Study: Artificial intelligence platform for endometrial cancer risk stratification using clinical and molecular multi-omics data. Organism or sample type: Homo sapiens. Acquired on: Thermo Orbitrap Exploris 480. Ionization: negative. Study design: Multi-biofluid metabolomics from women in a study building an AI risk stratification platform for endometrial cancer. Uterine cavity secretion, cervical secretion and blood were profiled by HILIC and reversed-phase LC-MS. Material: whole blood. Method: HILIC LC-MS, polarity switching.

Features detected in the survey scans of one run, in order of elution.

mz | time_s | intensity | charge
527.286 | 314 | 5.6e5 | -
272.008 | 314 | 4.7e5 | -
378.075 | 314 | 4.6e5 | -
169.051 | 314 | 4.9e6 | 1
71.014 | 314 | 4.5e6 | -
101.024 | 314 | 2.9e6 | -
183.103 | 314 | 1.7e6 | -
101.072 | 314 | 1.1e6 | -
376.200 | 314 | 9.6e5 | 2
82.030 | 314 | 7.7e5 | -
439.049 | 314 | 7.5e5 | -
307.047 | 314 | 7.4e5 | -
874.095 | 314 | 6.0e5 | -
272.982 | 314 | 5.9e5 | -
451.140 | 314 | 5.9e5 | -
211.025 | 314 | 4.9e5 | -
513.271 | 314 | 4.8e5 | -
415.125 | 314 | 4.2e5 | -
207.051 | 315 | 6.6e6 | 1
330.085 | 315 | 1.9e6 | -
217.083 | 315 | 1.6e6 | -
132.030 | 315 | 1.4e6 | -
267.146 | 315 | 1.1e6 | -
749.081 | 315 | 7.0e5 | -
271.082 | 315 | 5.4e5 | -
193.018 | 315 | 4.9e5 | -
186.093 | 315 | 4.6e5 | -
146.046 | 316 | 5.9e6 | 1
87.009 | 316 | 5.5e6 | -
447.276 | 316 | 5.0e6 | 1
261.029 | 316 | 4.9e6 | 1
326.125 | 316 | 3.0e6 | 1
177.041 | 316 | 2.7e6 | -
415.198 | 316 | 2.6e6 | 1
286.060 | 316 | 1.9e6 | -
74.025 | 316 | 1.8e6 | -
282.135 | 316 | 1.8e6 | 1
166.018 | 316 | 1.4e6 | -
206.082 | 316 | 1.1e6 | -
242.960 | 316 | 6.4e5 | -
291.197 | 316 | 6.0e5 | -
134.028 | 316 | 5.8e5 | -
511.237 | 316 | 5.5e5 | -
302.037 | 316 | 5.0e5 | -
304.151 | 316 | 4.6e5 | -
403.286 | 316 | 5.0e6 | 1
249.022 | 316 | 3.3e6 | -
116.929 | 316 | 2.4e6 | -
136.008 | 316 | 8.9e5 | -
196.062 | 316 | 8.4e5 | -
583.256 | 316 | 6.9e5 | 1
155.071 | 316 | 6.8e5 | -
771.063 | 316 | 4.9e5 | -
217.072 | 317 | 3.8e6 | 1
129.056 | 317 | 3.1e6 | 1
195.139 | 317 | 1.9e6 | -
72.993 | 317 | 1.3e6 | -
499.052 | 317 | 1.1e6 | -
369.096 | 317 | 9.3e5 | -
624.066 | 317 | 5.3e5 | -
102.020 | 318 | 3.8e6 | -
526.213 | 318 | 2.9e6 | 2
269.088 | 318 | 1.4e6 | -
243.089 | 318 | 1.3e6 | 1
81.953 | 318 | 9.3e5 | -
293.142 | 318 | 8.1e5 | -
581.279 | 318 | 7.4e5 | 1
141.013 | 318 | 7.4e5 | -
255.114 | 318 | 7.3e5 | -
365.136 | 318 | 5.2e5 | -
177.129 | 318 | 5.1e5 | -
490.150 | 318 | 4.7e5 | -
94.981 | 318 | 4.4e5 | -
185.057 | 318 | 7.3e6 | 1
606.329 | 318 | 6.9e6 | 1
278.981 | 318 | 5.8e6 | 1
245.024 | 318 | 3.4e6 | -
125.007 | 318 | 3.0e6 | -
229.083 | 318 | 2.2e6 | -
286.978 | 318 | 2.0e6 | -
201.034 | 318 | 1.9e6 | -
125.004 | 318 | 1.6e6 | -
318.065 | 318 | 1.3e6 | -
217.048 | 318 | 1.2e6 | -
181.000 | 318 | 1.1e6 | -
141.067 | 318 | 1.0e6 | -
80.965 | 318 | 1.0e6 | -
273.000 | 318 | 1.0e6 | -
183.024 | 318 | 9.5e5 | -
515.286 | 318 | 9.2e5 | 1
239.129 | 318 | 8.9e5 | -
206.049 | 318 | 8.8e5 | -
178.018 | 318 | 8.3e5 | -
283.626 | 318 | 7.5e5 | 2
357.280 | 318 | 6.3e5 | -
240.018 | 318 | 6.2e5 | -
526.266 | 318 | 5.4e5 | 2
1053.538 | 318 | 5.3e5 | -
182.071 | 318 | 5.2e5 | -
392.693 | 318 | 5.1e5 | -
427.198 | 318 | 4.9e5 | -
106.981 | 318 | 4.8e5 | -
210.089 | 318 | 4.6e5 | -
558.989 | 318 | 4.5e5 | -
241.980 | 318 | 4.2e5 | -
818.991 | 319 | 3.9e6 | 1
150.023 | 319 | 2.9e6 | -
163.025 | 319 | 2.1e6 | -
103.004 | 319 | 1.6e6 | -
331.176 | 319 | 1.5e6 | 2
304.071 | 319 | 1.4e6 | -
381.076 | 319 | 1.1e6 | 1
418.001 | 319 | 1.1e6 | -
116.077 | 319 | 1.1e6 | -
297.139 | 319 | 1.0e6 | -
180.059 | 319 | 9.9e5 | -
116.067 | 319 | 9.2e5 | -
663.360 | 319 | 7.5e5 | 1
580.971 | 319 | 7.3e5 | -
554.243 | 319 | 7.1e5 | -
527.722 | 319 | 6.6e5 | -
255.622 | 319 | 5.6e5 | -
803.395 | 319 | 5.0e5 | -
116.079 | 319 | 5.0e5 | -
433.975 | 319 | 4.6e5 | -
461.240 | 319 | 4.4e5 | -
401.270 | 319 | 4.3e5 | -
102.020 | 320 | 4.6e6 | -
192.034 | 320 | 2.1e6 | -
276.618 | 320 | 1.3e6 | 2
242.034 | 320 | 1.3e6 | -
303.669 | 320 | 1.2e6 | 2
505.266 | 320 | 1.2e6 | 1
564.997 | 320 | 7.7e5 | -
518.229 | 320 | 6.9e5 | -
727.968 | 320 | 5.7e5 | -
84.009 | 320 | 5.2e5 | -
711.994 | 320 | 4.6e5 | -
555.245 | 320 | 4.5e5 | -
116.929 | 320 | 5.0e6 | -
196.073 | 320 | 2.7e6 | 1
146.082 | 320 | 2.7e6 | -
287.052 | 320 | 2.0e6 | 1
531.281 | 320 | 1.8e6 | 1
198.075 | 320 | 8.2e5 | -
158.046 | 320 | 8.0e5 | -
130.051 | 320 | 6.9e5 | -
157.014 | 320 | 5.3e5 | -
209.105 | 321 | 4.9e6 | 1
265.137 | 321 | 2.8e6 | 2
111.020 | 321 | 2.7e6 | -
327.063 | 321 | 2.4e6 | 1
95.014 | 321 | 1.6e6 | -
119.050 | 321 | 1.3e6 | -
80.917 | 321 | 1.1e6 | -
242.052 | 321 | 8.2e5 | -
329.029 | 321 | 6.7e5 | -
97.030 | 321 | 5.0e5 | -
184.073 | 321 | 4.5e5 | -
236.079 | 321 | 4.4e5 | -
163.040 | 322 | 2.8e6 | 1
383.123 | 322 | 1.2e6 | 1
408.679 | 322 | 9.9e5 | 2
93.035 | 322 | 8.5e5 | -
421.079 | 322 | 8.4e5 | -
343.037 | 322 | 6.8e5 | -
729.955 | 322 | 6.3e5 | -
135.023 | 322 | 5.6e5 | -
313.071 | 322 | 4.9e5 | -
119.035 | 322 | 2.9e6 | -
202.072 | 322 | 2.3e6 | -
83.014 | 322 | 1.4e6 | -
259.013 | 322 | 1.3e6 | -
244.130 | 322 | 1.1e6 | -
323.163 | 322 | 8.4e5 | 1
227.964 | 322 | 7.3e5 | -
124.016 | 322 | 7.3e5 | -
405.105 | 322 | 6.7e5 | -
856.852 | 322 | 6.2e5 | -
213.113 | 322 | 6.2e5 | -
125.024 | 322 | 5.8e5 | -
369.192 | 322 | 5.8e5 | -
399.097 | 322 | 5.2e5 | -
235.073 | 322 | 5.0e5 | -
282.618 | 322 | 4.3e5 | -
181.966 | 322 | 4.2e5 | -
541.266 | 323 | 4.4e6 | 1
180.034 | 323 | 4.2e6 | -
144.030 | 323 | 3.0e6 | -
143.035 | 323 | 3.0e6 | 1
237.092 | 323 | 2.9e6 | -
95.014 | 323 | 1.9e6 | 1
262.070 | 323 | 1.7e6 | 1
283.069 | 323 | 1.6e6 | -
336.658 | 323 | 1.4e6 | 2
176.039 | 323 | 1.4e6 | -
304.161 | 323 | 1.2e6 | 2
302.110 | 323 | 1.1e6 | 2
171.078 | 323 | 1.0e6 | -
481.208 | 323 | 8.1e5 | -
857.848 | 323 | 8.0e5 | -
218.023 | 323 | 6.7e5 | -
1002.912 | 323 | 6.3e5 | -
239.093 | 323 | 6.3e5 | -
483.224 | 323 | 6.1e5 | -
78.986 | 323 | 5.3e5 | -
423.276 | 323 | 4.7e5 | -
326.198 | 323 | 4.7e5 | -
385.088 | 323 | 4.4e5 | -
101.024 | 324 | 7.7e6 | -
311.666 | 324 | 5.7e6 | 2
202.049 | 324 | 1.3e6 | -
345.229 | 324 | 6.0e5 | -
609.364 | 324 | 5.8e5 | -
317.169 | 324 | 5.5e5 | -
443.060 | 324 | 4.8e5 | -
328.185 | 324 | 4.8e5 | -
75.009 | 324 | 7.4e6 | -
253.057 | 324 | 1.6e6 | -
73.030 | 324 | 1.5e6 | -
117.019 | 324 | 1.2e6 | -
239.077 | 324 | 9.4e5 | -
271.067 | 324 | 8.7e5 | -
91.004 | 324 | 6.5e5 | -
129.019 | 324 | 5.7e5 | -
102.056 | 324 | 4.9e5 | -
237.099 | 324 | 4.8e5 | -
855.850 | 325 | 2.7e6 | -
248.151 | 325 | 2.7e6 | 1
366.109 | 325 | 2.3e6 | -
114.020 | 325 | 1.6e6 | -
624.339 | 325 | 1.3e6 | -
217.037 | 325 | 1.2e6 | -
230.115 | 325 | 1.2e6 | -
295.173 | 325 | 1.1e6 | 2
221.067 | 325 | 1.0e6 | -
78.919 | 325 | 9.8e5 | -
132.067 | 325 | 9.6e5 | -
274.112 | 325 | 8.1e5 | -
175.072 | 325 | 7.3e5 | -
110.098 | 325 | 7.3e5 | -
99.009 | 325 | 6.9e5 | -
607.350 | 325 | 6.7e5 | -
196.134 | 325 | 6.0e5 | -
311.169 | 325 | 5.1e5 | -
149.046 | 326 | 7.6e6 | 1
292.140 | 326 | 7.1e6 | 1
116.929 | 326 | 5.2e6 | -
172.098 | 326 | 4.1e6 | 1
119.035 | 326 | 3.5e6 | -
480.310 | 326 | 8.9e5 | -
344.655 | 326 | 8.2e5 | -
491.229 | 326 | 6.4e5 | -
265.148 | 326 | 6.0e5 | -
152.108 | 326 | 5.4e5 | -
115.077 | 326 | 5.1e5 | -
448.307 | 326 | 4.9e5 | -
182.997 | 326 | 4.2e5 | -
131.035 | 326 | 2.3e6 | -
346.993 | 326 | 2.3e6 | 1
321.147 | 326 | 1.8e6 | 1
153.019 | 326 | 1.5e6 | -
189.088 | 326 | 9.8e5 | -
310.658 | 326 | 9.4e5 | -
193.051 | 326 | 8.6e5 | -
117.929 | 326 | 8.1e5 | -
328.153 | 326 | 6.9e5 | -
303.003 | 326 | 6.3e5 | -
202.109 | 326 | 5.4e5 | -
304.153 | 326 | 4.8e5 | -
271.155 | 326 | 4.6e5 | -
101.072 | 327 | 1.5e6 | -
335.650 | 327 | 1.4e6 | 2
157.062 | 327 | 1.3e6 | -
320.054 | 327 | 1.2e6 | -
525.234 | 327 | 6.8e5 | 1
194.046 | 327 | 6.3e5 | -
113.072 | 327 | 5.4e5 | -
283.130 | 327 | 5.3e5 | -
385.205 | 327 | 4.7e5 | -
509.240 | 327 | 4.4e5 | -
265.181 | 328 | 2.5e6 | 1
145.062 | 328 | 1.6e6 | -
73.030 | 328 | 1.3e6 | -
276.618 | 328 | 1.2e6 | -
277.069 | 328 | 9.1e5 | -
615.246 | 328 | 6.5e5 | 1
167.108 | 328 | 6.4e5 | -
367.159 | 328 | 5.4e5 | -
83.061 | 328 | 4.3e5 | -
134.895 | 328 | 4.1e6 | -
111.056 | 328 | 4.0e6 | -
129.067 | 328 | 3.6e6 | -
312.176 | 328 | 1.6e6 | 2
114.056 | 328 | 9.3e5 | -
174.054 | 328 | 9.2e5 | -
429.123 | 328 | 6.5e5 | -
155.046 | 329 | 7.6e6 | 1
127.051 | 329 | 5.7e6 | 1
75.009 | 329 | 4.6e6 | -
625.360 | 329 | 2.5e6 | 1
272.982 | 329 | 1.3e6 | 1
355.013 | 329 | 7.3e5 | -
154.088 | 329 | 6.8e5 | -
253.130 | 329 | 6.8e5 | -
156.030 | 329 | 6.8e5 | -
143.083 | 329 | 5.3e5 | -
369.102 | 329 | 4.6e5 | -
133.014 | 329 | 4.2e5 | -
196.073 | 329 | 4.8e6 | 1
138.067 | 329 | 3.0e6 | -
154.062 | 329 | 2.3e6 | 1
110.072 | 329 | 1.1e6 | -
314.057 | 329 | 6.7e5 | -
526.213 | 330 | 4.8e6 | 2
323.079 | 330 | 1.6e6 | -
368.109 | 330 | 1.2e6 | -
163.061 | 330 | 1.0e6 | -
128.072 | 330 | 8.8e5 | -
183.054 | 330 | 6.2e5 | -
159.030 | 331 | 5.6e5 | -
245.140 | 331 | 5.6e5 | -
95.014 | 331 | 5.1e5 | -
243.124 | 331 | 5.0e5 | -
240.074 | 331 | 4.4e5 | -
157.098 | 331 | 1.2e6 | -
273.153 | 331 | 5.7e5 | 2
245.078 | 331 | 5.7e5 | -
294.120 | 331 | 4.7e5 | -
131.046 | 331 | 4.6e5 | -
116.929 | 332 | 3.0e6 | -
121.030 | 332 | 1.1e6 | 1
213.113 | 332 | 1.0e6 | -
219.099 | 332 | 8.1e5 | -
599.251 | 332 | 6.4e5 | 1
199.098 | 332 | 5.9e5 | -
583.275 | 332 | 4.2e5 | -
115.059 | 333 | 4.7e6 | 1
242.044 | 333 | 1.7e6 | -
195.051 | 333 | 1.6e6 | 1
335.650 | 333 | 1.3e6 | -
283.080 | 333 | 1.2e6 | -
433.208 | 333 | 7.6e5 | 1
264.088 | 333 | 6.7e5 | 1
193.072 | 333 | 6.2e5 | -
147.030 | 333 | 6.1e5 | -
168.981 | 333 | 6.1e5 | -
216.099 | 333 | 5.7e5 | -
304.067 | 333 | 5.2e5 | -
100.934 | 333 | 4.7e5 | -
124.008 | 333 | 5.9e6 | -
195.089 | 333 | 5.0e6 | 1
154.966 | 333 | 5.0e6 | -
202.083 | 333 | 3.4e6 | -
203.056 | 333 | 3.2e6 | 1
353.090 | 333 | 1.7e6 | -
96.960 | 333 | 1.6e6 | -
115.040 | 333 | 1.4e6 | -
181.001 | 333 | 1.4e6 | -
159.078 | 333 | 1.2e6 | -
258.987 | 333 | 1.1e6 | -
240.063 | 333 | 7.2e5 | -
292.036 | 333 | 7.1e5 | -
302.009 | 333 | 5.9e5 | -
242.960 | 333 | 5.7e5 | -
215.067 | 333 | 5.0e5 | -
672.306 | 333 | 5.0e5 | 1
275.034 | 333 | 4.6e5 | -
307.067 | 333 | 4.5e5 | -
141.056 | 333 | 4.5e5 | -
166.013 | 334 | 6.3e6 | -
266.946 | 334 | 5.7e6 | 1
183.016 | 334 | 2.6e6 | -
87.009 | 334 | 2.4e6 | -
248.936 | 334 | 1.2e6 | -
122.000 | 334 | 1.2e6 | -
96.020 | 334 | 1.1e6 | -
367.028 | 334 | 9.5e5 | -
333.069 | 334 | 7.7e5 | -
124.015 | 335 | 5.4e6 | 1
168.018 | 335 | 3.5e6 | -
103.040 | 335 | 1.9e6 | -
74.025 | 335 | 1.2e6 | -
360.074 | 335 | 8.5e5 | -
314.018 | 335 | 9.0e5 | -
373.006 | 337 | 2.7e6 | 1
201.113 | 337 | 1.3e6 | 1
172.025 | 337 | 3.8e6 | 1
547.042 | 337 | 2.1e6 | 1
102.028 | 337 | 1.8e6 | -
167.012 | 337 | 1.7e6 | -
209.950 | 337 | 1.4e6 | -
753.026 | 337 | 1.1e6 | 1
563.016 | 337 | 9.6e5 | 1
167.033 | 337 | 6.5e5 | -
737.052 | 338 | 1.2e6 | 1
189.003 | 339 | 4.4e5 | -
379.014 | 339 | 4.4e5 | -
122.072 | 339 | 1.3e6 | -
159.041 | 339 | 1.0e6 | -
